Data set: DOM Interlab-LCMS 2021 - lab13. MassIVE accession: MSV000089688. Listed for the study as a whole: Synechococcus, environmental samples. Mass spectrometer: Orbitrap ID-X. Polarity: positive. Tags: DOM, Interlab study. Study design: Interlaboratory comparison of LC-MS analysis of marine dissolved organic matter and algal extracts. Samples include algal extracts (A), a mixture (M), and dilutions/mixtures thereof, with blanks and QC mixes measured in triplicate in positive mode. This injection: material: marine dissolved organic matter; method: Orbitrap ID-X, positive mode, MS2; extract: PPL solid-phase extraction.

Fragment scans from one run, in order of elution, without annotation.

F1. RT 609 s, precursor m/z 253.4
mass  RA
95.2  5522
107.2  7144
109.2  9360
119.2  6577
121.2  6763
123.2  4731
125.2  8257
133.2  5464
137.2  7437
155.3  5298
159.3  4456
175.3  6543
177.3  5879
193.4  10000
217.4  6860
235.4  9229

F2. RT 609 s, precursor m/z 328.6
mass  RA
81.2  485
95.2  535
99.2  479
123.2  487
140.2  3127
141.2  458
158.3  10000
159.3  497
176.3  5259
310.5  1324
328.6  4739

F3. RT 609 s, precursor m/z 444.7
mass  RA
173.5  3154
275.4  3474
285.4  2693
317.5  3347
335.5  3052
345.5  3101
349.5  3618
363.5  4983
367.5  2700
377.5  4797
377.6  3523
395.6  10000
395.6  3184
409.6  5718
409.6  2798
444.6  2856
444.7  1754

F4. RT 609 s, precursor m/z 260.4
mass  RA
81.2  435
95.2  374
121.2  432
123.2  496
133.2  754
147.3  2737
151.3  1246
165.3  4258
175.3  2006
193.3  10000
197.3  1322
207.3  398
211.3  1100
225.4  6855
229.4  420
243.4  1125

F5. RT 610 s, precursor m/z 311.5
mass  RA
117.2  1600
119.2  1771
129.2  1726
135.2  1179
149.2  4075
167.3  3274
173.5  1696
183.3  4500
201.3  10000
229.3  1610
233.4  2856
247.4  6064
261.4  3042
270.5  6411
279.4  5098
311.5  1711
311.5  1997

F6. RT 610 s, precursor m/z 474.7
mass  RA
107.2  3633
123.2  4395
167.2  3535
173.5  6494
219.3  3079
269.4  3137
273.4  3477
287.4  3762
333.5  3743
347.5  4099
365.5  4819
375.5  4885
393.5  5669
407.6  4934
425.6  10000
433.7  2671
443.6  4348
457.7  7075
474.7  5366
474.7  4910

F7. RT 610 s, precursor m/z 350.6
mass  RA
213.3  1405
217.3  1321
231.3  1166
231.4  1564
255.4  1343
259.4  1771
273.4  2335
291.4  1699
301.4  2120
315.5  1539
319.5  2322
333.5  3076
333.5  1572
350.5  1174
350.6  10000
350.6  2042

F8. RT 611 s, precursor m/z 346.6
mass  RA
95.2  474
125.2  491
149.2  3267
201.3  788
205.3  559
219.4  1479
229.3  981
237.4  450
247.4  9131
248.4  1108
265.4  3545
279.4  10000
280.4  1733
297.5  843
311.5  876
329.5  510
346.7  1333

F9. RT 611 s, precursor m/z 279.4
mass  RA
95.2  652
125.2  576
149.2  508
149.2  4404
159.3  545
163.2  451
173.3  457
183.3  506
201.2  1116
201.3  976
219.3  3596
219.3  432
219.4  1417
220.3  274
229.3  928
247.4  4761
261.4  518
265.4  1002
279.4  10000
279.4  2239

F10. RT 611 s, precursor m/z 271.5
mass  RA
67.1  868
81.2  962
88.2  1432
95.2  1625
109.2  2947
119.2  1006
121.2  1191
133.2  1044
135.3  864
175.3  1960
207.4  891
211.4  1703
230.5  1188
235.4  5103
239.4  9150
271.6  10000

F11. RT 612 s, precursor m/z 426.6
mass  RA
271.4  3486
289.4  2993
299.4  3179
317.5  4324
331.5  5078
335.5  2673
349.5  4885
359.5  3335
359.5  3579
363.5  3521
377.5  10000
377.6  3682
391.6  4980
391.6  3940
409.6  7812
409.6  3669

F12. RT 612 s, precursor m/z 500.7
mass  RA
81.2  4731
119.2  4819
123.2  5098
167.2  6230
177.3  4802
187.3  4695
269.4  4387
315.5  4387
343.5  5649
375.6  5928
393.5  5190
417.6  5020
421.6  4866
435.6  5239
453.6  7783
453.7  10000
454.6  5059
454.7  4421
467.7  4861
471.7  5718
485.7  9160
485.7  5713

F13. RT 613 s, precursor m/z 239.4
mass  RA
55.1  174
67.1  868
71.1  800
81.2  1238
93.2  828
95.2  1143
97.2  816
107.2  752
109.2  1837
119.2  837
123.2  1112
161.3  1187
179.3  1373
197.3  1003
207.3  2307
211.4  1926
239.4  10000

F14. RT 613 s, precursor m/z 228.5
mass  RA
55.1  583
67.1  1146
81.2  3823
91.1  1498
97.2  990
105.2  1968
119.2  2228
121.2  1479
123.2  2316
133.2  817
147.3  10000
157.3  2251
165.3  4712
175.3  2825
193.3  1175
211.3  2595
228.5  2910

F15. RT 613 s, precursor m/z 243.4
mass  RA
67.1  734
81.2  2065
91.1  1138
97.2  650
105.2  1373
107.2  582
119.2  1428
121.2  928
123.2  1401
133.2  776
147.3  7041
157.3  1736
165.3  3384
175.3  2512
193.3  1628
229.4  10000

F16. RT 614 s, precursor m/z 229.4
mass  RA
55.1  526
67.1  1279
81.2  3999
91.1  1617
97.2  983
105.2  2050
119.2  2196
121.2  1621
123.2  2380
133.2  922
147.3  10000
157.3  2335
165.3  4688
175.3  2915
193.3  1088
211.3  2559
229.4  7876

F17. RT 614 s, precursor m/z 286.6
mass  RA
86.1  692
100.2  1392
268.5  10000
269.5  488
286.6  3118

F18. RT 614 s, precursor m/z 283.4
mass  RA
59.1  1962
81.2  1862
101.2  8877
129.2  6787
131.2  3306
145.2  2473
159.2  2708
173.3  7827
177.3  1947
191.3  5547
201.3  10000
205.3  2045
219.3  8105
223.4  1810
233.3  3250
251.4  3535

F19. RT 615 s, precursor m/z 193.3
mass  RA
55.1  484
67.1  2109
79.1  2054
81.2  2275
91.1  3777
97.2  1511
105.2  2581
108.1  406
109.2  1620
119.2  4055
129.2  1622
133.2  3684
147.3  8232
149.2  2230
157.3  5527
165.3  1846
175.3  9116
193.3  10000

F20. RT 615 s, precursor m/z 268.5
mass  RA
57.1  411
81.2  462
86.1  1075
93.2  370
95.2  709
100.2  2021
107.2  525
121.2  522
173.5  473
195.3  385
209.3  431
209.3  361
212.3  569
219.4  371
237.4  409
268.5  10000

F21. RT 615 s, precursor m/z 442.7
mass  RA
173.5  4458
285.4  2527
303.4  3003
317.5  3633
335.5  4963
345.5  3157
349.5  2561
353.5  3469
363.5  5625
367.5  3694
377.5  4436
377.6  4817
395.6  10000
395.6  3027
409.6  3926
409.6  3132

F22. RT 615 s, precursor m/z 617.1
mass  RA
89.1  437
111.2  418
115.2  1343
117.2  10000
118.2  455
123.2  389
137.2  388
146.8  436
173.5  382
175.3  5625
176.3  635
214.5  1588
233.4  3279
291.5  1250
349.6  551
567.8  387
599.9  643
600.0  3394
601.0  1365
616.9  664
617.0  402
617.1  3354

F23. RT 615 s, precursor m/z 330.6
mass  RA
87.1  4575
88.2  1798
95.2  1121
123.2  823
139.2  519
151.2  793
199.3  995
217.4  1410
235.4  2920
245.4  1176
263.4  2456
270.5  2477
281.5  2830
299.5  801
313.5  856
330.6  10000

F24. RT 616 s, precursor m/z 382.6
mass  RA
245.4  2246
259.4  2430
287.4  4106
305.4  1898
305.5  3320
315.5  2908
319.5  2388
323.5  2849
333.5  2490
333.5  3530
347.5  9966
348.5  2288
365.5  2166
365.6  10000
366.6  1908
382.6  3313

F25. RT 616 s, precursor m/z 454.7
mass  RA
113.1  1794
269.4  2959
299.5  3459
327.5  4358
345.5  4895
355.5  2896
359.5  3538
359.5  5903
373.5  4470
377.5  3806
377.6  3015
387.6  7119
391.6  3103
405.6  3933
405.6  10000
419.6  8608
419.7  2133
436.7  1649
437.6  4429
437.7  8223
454.7  2164

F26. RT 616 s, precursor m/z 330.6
mass  RA
71.2  402
87.1  5176
88.2  1982
95.2  819
109.2  426
123.2  480
151.2  460
199.3  594
217.4  733
235.4  1512
245.4  591
263.4  1516
270.5  2776
281.5  1523
313.5  378
330.6  10000

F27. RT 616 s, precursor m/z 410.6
mass  RA
149.2  6807
153.2  4507
185.3  4297
275.4  4019
285.4  4424
303.4  5488
303.5  4624
317.5  5762
335.5  5728
335.5  5122
345.5  7031
363.5  7563
363.5  10000
377.6  7622
395.6  5527
395.6  7319

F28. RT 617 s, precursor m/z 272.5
mass  RA
57.1  799
58.1  1552
71.2  421
85.2  133
104.2  2085
272.5  10000

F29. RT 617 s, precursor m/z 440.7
mass  RA
285.4  2715
289.4  2052
303.5  2079
313.5  3965
317.5  2262
331.5  4446
345.5  4963
349.5  2140
359.5  3347
363.5  3652
373.5  4995
377.6  2499
391.6  10000
405.6  6172
405.6  2471
423.6  7056
423.7  2561
440.7  1170

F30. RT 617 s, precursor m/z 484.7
mass  RA
89.1  2712
173.5  5195
315.5  3115
357.5  5591
371.6  3140
375.5  3223
375.6  3738
385.5  3376
389.6  4294
403.6  4871
407.6  3232
417.6  6138
435.6  4158
435.6  10000
435.7  2382
436.6  2839
449.6  3608
449.7  5835
449.7  3589
467.7  2732
467.7  6660
468.7  2512

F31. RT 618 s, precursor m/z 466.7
mass  RA
173.5  3433
229.4  5029
341.5  3972
355.5  3145
359.5  4680
359.5  2925
373.5  3894
373.6  3926
391.6  3982
401.6  3870
401.6  6851
415.6  3506
419.6  8931
419.6  10000
433.6  3989
433.7  7983
433.7  2010
434.7  2092
451.6  6787
451.7  6226
452.7  2488

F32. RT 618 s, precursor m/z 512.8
mass  RA
109.2  3894
163.2  4153
229.3  4221
359.5  4072
387.6  4390
405.6  5015
415.6  5845
419.6  4810
419.6  4368
433.6  4011
433.6  6816
447.6  3701
447.6  7852
447.7  3813
448.6  4023
465.6  7021
465.7  10000
466.6  3914
466.7  4385
479.7  7124
479.7  5781
497.7  4175

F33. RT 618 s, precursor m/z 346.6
mass  RA
111.2  605
137.2  307
181.3  486
201.3  610
209.4  1002
219.4  818
229.3  414
237.4  4651
238.4  565
247.4  958
265.4  10000
266.4  1416
279.4  363
297.5  748
346.5  445

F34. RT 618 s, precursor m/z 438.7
mass  RA
269.4  3833
283.4  3860
301.4  3813
329.5  5352
329.5  4058
343.5  5332
343.5  4448
361.5  5801
371.5  3943
371.6  6372
389.5  10000
389.6  8232
403.6  4971
403.6  7852
421.6  7539
421.6  7822
438.7  3225

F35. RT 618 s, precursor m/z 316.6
mass  RA
70.1  443
71.2  833
73.1  399
85.2  609
88.2  1097
106.2  2524
175.2  278
207.3  295
242.3  302
244.5  384
249.4  319
257.4  341
257.4  347
267.4  310
270.5  834
316.6  4265
316.6  10000

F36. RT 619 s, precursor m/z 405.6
mass  RA
95.2  1820
173.5  2200
229.3  2150
313.5  2192
327.5  3215
329.5  2101
345.5  2482
355.5  1919
371.6  2336
373.5  3022
387.6  2136
389.5  1764
389.6  3501
405.6  3167
405.6  10000
405.6  4531

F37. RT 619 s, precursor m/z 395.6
mass  RA
149.2  10000
213.3  3264
245.4  3396
287.4  4851
301.4  3743
305.4  3716
319.5  4780
329.5  3105
329.5  4812
333.5  3069
347.5  6284
347.5  5020
361.5  3357
361.6  6841
379.6  7017
379.6  6118

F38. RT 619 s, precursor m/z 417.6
mass  RA
101.2  2761
111.2  3828
123.2  2825
129.2  5176
149.2  2976
151.2  3416
161.3  2634
177.3  3718
183.3  3943
195.3  3057
201.3  10000
323.5  3140
341.5  3547
383.6  2893
387.6  3015
401.6  5103
401.6  4983

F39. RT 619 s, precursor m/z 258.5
mass  RA
55.1  766
81.2  1309
83.2  1167
95.2  1020
97.2  808
107.2  955
121.2  664
163.3  1608
164.3  1992
173.3  698
174.3  760
181.3  906
181.4  1869
182.3  979
226.4  910
227.4  10000

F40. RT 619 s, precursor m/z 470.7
mass  RA
173.5  4297
315.5  2600
343.5  3401
357.5  2810
361.5  4214
375.6  5249
379.6  2717
389.5  5024
393.6  3369
403.6  5688
403.6  4500
421.6  3286
421.6  10000
421.6  4087
422.6  3049
435.6  7393
435.7  5957
453.7  5386
453.7  2695
454.7  1735

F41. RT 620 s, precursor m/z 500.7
mass  RA
165.3  2871
299.4  2705
313.5  3274
345.5  2710
355.5  2637
373.5  3442
391.6  3066
401.6  3662
405.6  3577
419.6  5874
433.6  3892
433.7  2515
434.6  3298
451.6  3308
451.6  10000
451.7  2649
452.6  2861
465.7  4146
465.7  3188
466.7  2881
483.7  3433
500.9  2673

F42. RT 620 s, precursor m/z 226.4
mass  RA
55.1  345
55.1  2737
57.1  1575
67.1  1176
69.1  2124
81.2  2991
83.2  3530
93.2  1387
95.2  2812
97.2  1899
107.2  1958
118.1  284
121.2  1687
141.1  227
163.3  3176
180.4  6685
181.3  1293
198.4  1392
226.4  10000

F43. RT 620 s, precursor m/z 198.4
mass  RA
55.1  606
55.1  8447
57.1  4006
69.1  4939
75.0  1108
81.2  2612
83.2  8584
86.1  1659
95.2  1692
97.2  1989
97.2  4124
100.2  2228
107.2  2053
114.2  1820
116.1  3647
116.1  992
121.2  2008
146.8  576
163.3  6792
181.3  5288
198.3  407
198.4  10000

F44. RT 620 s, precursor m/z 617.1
mass  RA
99.2  615
115.2  1288
117.2  10000
118.2  533
158.3  346
173.5  453
173.5  522
175.3  6719
176.3  437
233.4  3452
234.4  390
291.5  1497
309.5  509
349.6  851
425.7  388
600.0  2883
601.0  1409
616.9  314
617.1  3486

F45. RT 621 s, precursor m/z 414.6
mass  RA
99.1  1749
143.2  4980
197.3  1503
199.3  6455
243.3  6313
245.4  3132
259.4  2764
287.4  3711
297.4  5107
299.5  3501
305.4  3462
315.5  3748
319.5  4172
333.5  5195
337.5  3030
347.5  3926
365.5  10000
365.6  2751
379.6  2771
414.8  1660

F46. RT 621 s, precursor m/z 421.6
mass  RA
283.4  3022
327.5  3428
345.5  3525
361.5  2964
371.6  3254
373.5  4717
385.6  2886
387.6  4385
387.6  4070
389.5  4087
389.6  3557
403.6  2908
405.6  5605
405.6  4165
421.6  10000
421.6  9004

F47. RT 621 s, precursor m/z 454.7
mass  RA
173.5  2476
267.4  2416
299.5  2231
327.5  3262
345.5  3535
355.5  2251
359.5  5366
363.5  2412
373.5  3416
377.5  2260
377.6  3274
387.6  5386
405.6  3655
405.6  10000
419.6  7373
419.7  1875
437.6  3030
437.7  7231
438.7  1418
454.7  1958

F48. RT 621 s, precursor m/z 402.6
mass  RA
163.3  518
173.5  495
233.3  651
261.4  620
261.4  2440
275.4  1102
293.4  580
303.5  10000
304.5  1616
321.5  632
321.5  1108
335.5  3394
336.5  608
353.5  1102
353.5  615
367.6  497
402.7  934

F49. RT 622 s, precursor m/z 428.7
mass  RA
165.3  2966
259.4  2488
273.4  3884
287.4  2612
291.4  2130
301.4  4121
315.5  2155
319.5  3284
329.5  3320
333.5  3677
347.5  3169
351.5  3594
361.5  4443
379.6  10000
393.6  3384
411.6  4492

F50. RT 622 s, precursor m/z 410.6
mass  RA
119.2  3372
179.3  4529
197.3  4768
259.4  2593
273.4  2673
277.4  5508
301.4  3115
305.4  2803
315.5  4006
333.5  6094
343.5  2549
361.5  6021
365.6  3140
375.6  3677
393.6  10000
410.6  3459

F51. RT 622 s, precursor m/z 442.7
mass  RA
199.3  3293
270.5  3330
287.4  2189
315.5  3389
333.5  2307
333.5  3872
343.5  2756
347.5  4150
357.5  2207
361.5  3176
375.6  6484
393.5  4924
393.6  9575
407.6  5562
407.6  2360
425.6  3928
442.8  10000

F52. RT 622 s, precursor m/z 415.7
mass  RA
83.2  2744
99.1  3342
125.1  1833
143.2  7388
197.3  1511
199.3  9214
243.3  10000
275.4  1963
289.4  2046
297.4  7661
299.5  4714
307.5  2703
315.5  4192
321.5  2020
343.5  2961
349.5  2527
367.5  4072
397.6  2947
415.6  4827
415.6  3989
415.7  6924

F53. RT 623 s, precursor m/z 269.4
mass  RA
73.1  481
107.2  1846
109.2  452
121.2  662
135.2  909
139.2  1248
149.2  1309
167.3  3350
177.3  934
181.3  417
195.3  10000
205.3  493
209.3  1544
228.5  1117
237.3  4910
269.4  1613

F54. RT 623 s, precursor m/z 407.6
mass  RA
255.4  2681
297.4  2737
315.5  2866
329.5  3044
331.5  2747
331.5  2861
347.5  2849
357.5  3047
359.5  3650
373.5  2678
373.6  3503
375.6  3530
391.6  4966
391.6  4448
407.6  4585
407.6  10000

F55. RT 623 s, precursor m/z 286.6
mass  RA
57.1  433
58.1  1804
71.2  220
81.2  138
83.1  108
118.2  2168
149.2  200
286.6  10000

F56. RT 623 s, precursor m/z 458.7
mass  RA
115.2  1973
173.5  3909
233.3  3037
317.5  3516
331.5  4146
341.5  3953
349.5  3157
359.5  3965
363.5  3550
377.5  4929
381.6  3638
391.6  5205
391.6  4094
409.6  3367
409.6  10000
410.6  3918
423.6  4282
423.7  3259
441.7  4067
458.7  3740
458.7  2585
458.9  2072

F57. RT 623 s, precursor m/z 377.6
mass  RA
91.1  3474
123.2  2515
127.2  3035
155.2  2617
187.3  5220
274.5  5166
283.4  2600
285.4  2612
287.4  2952
299.5  3972
317.5  2930
329.5  3066
345.5  5376
361.6  2524
377.5  3198
377.6  6553
377.7  1804
377.7  10000

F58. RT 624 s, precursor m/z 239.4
mass  RA
55.1  396
57.1  2014
57.1  1033
81.1  255
81.2  1609
95.2  1598
107.2  1115
109.2  1438
119.2  1295
123.2  1137
125.2  1031
161.3  1661
163.3  1761
179.3  2054
197.3  1364
207.3  2590
211.4  1000
239.4  10000

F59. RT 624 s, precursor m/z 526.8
mass  RA
205.3  1045
327.5  1059
371.6  866
427.6  881
431.6  1088
445.6  968
459.7  2333
459.7  1160
463.7  878
473.7  878
477.6  1157
477.7  2908
477.7  1058
478.7  1133
491.7  1339
491.7  1730
491.8  903
492.7  1081
508.9  3718
509.7  1160
510.7  1143
526.9  10000

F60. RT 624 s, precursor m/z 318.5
mass  RA
95.2  932
115.2  355
121.2  973
167.3  1381
177.3  1021
187.3  2018
195.3  7075
205.4  1681
209.3  1127
223.4  1392
237.3  6372
237.4  2310
251.4  1775
269.4  10000
269.4  4624
283.5  1282
318.6  1389
